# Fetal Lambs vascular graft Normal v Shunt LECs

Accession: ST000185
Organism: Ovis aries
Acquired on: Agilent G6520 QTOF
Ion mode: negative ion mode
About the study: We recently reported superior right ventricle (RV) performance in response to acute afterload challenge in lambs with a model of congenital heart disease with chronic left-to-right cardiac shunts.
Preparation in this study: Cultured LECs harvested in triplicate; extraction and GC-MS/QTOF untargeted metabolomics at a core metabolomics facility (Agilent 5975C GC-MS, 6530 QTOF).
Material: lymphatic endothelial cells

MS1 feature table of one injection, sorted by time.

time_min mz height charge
34.57 436.864 1.1e3 -
34.57 252.903 9.6e2 -
34.57 280.985 9.0e2 -
34.57 218.926 8.4e2 -
34.61 881.018 1.4e3 -
34.61 258.918 1.2e3 -
34.61 969.001 1.1e3 -
34.61 230.984 1.0e3 -
34.61 177.039 1.0e3 -
34.61 253.026 9.4e2 -
34.61 432.899 8.7e2 -
34.64 336.899 8.8e2 -
34.64 352.857 8.3e2 -
34.66 182.962 1.2e3 -
34.66 352.850 1.0e3 -
34.67 258.919 9.5e2 -
34.67 396.218 9.3e2 -
34.67 263.992 8.7e2 -
34.69 361.011 9.4e2 -
34.71 292.890 1.1e3 -
34.72 498.880 9.8e2 -
34.74 311.172 1.6e3 -
34.74 445.185 1.2e3 -
34.74 223.026 9.8e2 -
34.74 468.883 8.6e2 -
34.76 440.851 1.0e3 -
34.76 218.925 1.0e3 -
34.79 295.228 9.1e2 -
34.84 280.988 1.2e3 -
34.89 436.858 1.2e3 -
34.89 247.053 1.1e3 -
34.91 303.990 8.4e2 -
